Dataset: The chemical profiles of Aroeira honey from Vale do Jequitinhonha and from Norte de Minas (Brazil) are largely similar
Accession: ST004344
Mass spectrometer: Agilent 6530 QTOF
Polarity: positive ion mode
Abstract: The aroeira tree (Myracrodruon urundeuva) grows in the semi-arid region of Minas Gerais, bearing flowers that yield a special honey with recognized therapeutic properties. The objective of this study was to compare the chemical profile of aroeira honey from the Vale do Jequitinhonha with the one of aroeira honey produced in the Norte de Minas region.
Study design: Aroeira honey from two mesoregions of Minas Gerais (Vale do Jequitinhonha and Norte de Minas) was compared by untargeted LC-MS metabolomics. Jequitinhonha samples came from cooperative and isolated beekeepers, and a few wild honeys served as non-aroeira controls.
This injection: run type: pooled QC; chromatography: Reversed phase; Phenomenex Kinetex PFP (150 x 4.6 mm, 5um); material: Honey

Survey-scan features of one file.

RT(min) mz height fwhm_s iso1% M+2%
11.11 247.086 2.6e3 5 - -
11.11 351.132 1.6e3 6 - -
11.11 228.063 1.5e3 4 - -
11.11 203.078 1.4e3 4 - -
11.11 229.140 1.2e3 4 - -
11.12 123.097 3.1e3 61 - -
11.12 232.132 2.4e3 39 - -
11.12 391.129 1.4e3 5 - -
11.12 369.056 1.3e3 10 - -
11.13 285.129 3.1e3 3 - -
11.13 327.142 1.9e3 4 - -
11.13 221.087 1.6e3 3 - -
11.13 309.129 1.5e3 9 - -
11.13 281.069 1.6e3 3 - -
11.13 163.111 1.4e3 8 - -
11.13 943.994 1.2e3 10 - -
11.13 183.098 1.1e3 6 - -
11.14 120.042 1.8e3 5 - -
11.14 231.106 1.2e3 5 - -
11.14 163.060 1.1e3 8 - -
11.15 344.147 2.5e3 9 - -
11.15 201.077 2.0e3 7 - -
11.15 186.118 2.0e3 4 - -
11.15 148.038 1.7e3 6 - -
11.15 311.140 1.1e3 7 - -
11.16 287.144 2.0e3 11 - -
11.16 217.050 1.4e3 4 - -
11.16 114.090 1.4e3 25 - -
11.16 444.245 1.1e3 4 - -
11.17 151.110 3.6e3 6 - -
11.17 657.368 3.3e3 4 39 -
11.17 420.200 1.8e3 7 - -
11.17 409.165 1.2e3 5 - -
11.17 401.173 1.1e3 7 - -
11.18 362.216 4.8e3 5 30 -
11.18 449.198 4.0e3 5 29 -
11.18 340.177 3.2e3 4 40 -
11.18 137.094 3.0e3 8 - -
11.18 105.068 2.5e3 7 - -
11.18 133.099 2.5e3 5 - -
11.18 331.172 1.8e3 7 - -
11.18 162.053 1.8e3 8 - -
11.18 455.176 1.3e3 4 - -
11.18 221.079 1.2e3 3 - -
11.18 158.061 1.1e3 9 - -
11.18 553.283 4.4e3 4 27 -
11.18 229.137 1.5e3 4 - -
11.18 158.056 1.4e3 5 - -
11.18 517.224 1.4e3 7 - -
11.18 153.089 1.3e3 6 - -
11.18 110.070 1.2e3 13 - -
11.18 160.074 1.2e3 17 - -
11.18 399.148 1.2e3 7 - -
11.18 376.234 1.1e3 3 - -
11.19 123.115 2.8e3 7 - -
11.19 370.134 1.9e3 3 - -
11.19 169.121 1.7e3 5 - -
11.19 105.032 1.7e3 10 - -
11.19 109.064 1.6e3 15 - -
11.19 415.126 1.5e3 4 - -
11.19 348.164 1.4e3 6 - -
11.19 365.100 1.3e3 4 - -
11.19 265.100 1.3e3 4 - -
11.19 111.088 1.2e3 6 - -
11.19 130.063 1.2e3 6 - -
11.19 450.208 1.1e3 5 - -
11.19 313.164 1.1e3 4 - -
11.20 182.189 1.9e3 5 - -
11.20 127.037 1.4e3 12 - -
11.20 516.213 1.2e3 2 - -
11.20 274.167 1.2e3 3 - -
11.20 348.123 1.2e3 18 - -
11.20 162.111 1.2e3 9 - -
11.21 165.089 2.8e3 5 - -
11.21 251.086 2.4e3 5 - -
11.21 248.090 2.3e3 4 - -
11.21 305.062 1.8e3 5 - -
11.21 347.166 1.7e3 17 - -
11.21 445.174 1.6e3 6 - -
11.21 312.123 1.2e3 4 - -
11.21 293.173 1.1e3 11 - -
11.22 160.989 3.2e3 6 - -
11.22 483.176 2.9e3 6 35 -
11.22 459.161 1.8e3 3 - -
11.22 311.146 1.6e3 4 - -
11.22 455.181 1.6e3 2 - -
11.23 209.151 3.9e3 4 - -
11.23 459.223 3.3e3 4 - -
11.23 100.955 2.4e3 4 - -
11.23 165.053 1.9e3 8 - -
11.23 279.157 1.7e3 15 - -
11.23 229.141 1.6e3 9 - -
11.24 329.167 2.4e3 8 - -
11.24 165.126 2.0e3 5 - -
11.24 201.120 1.5e3 15 - -
11.24 308.087 1.5e3 17 - -
11.24 243.119 1.3e3 12 - -
11.24 141.957 1.2e3 21 - -
11.24 129.100 2.0e3 4 - -
11.24 139.073 1.9e3 6 - -
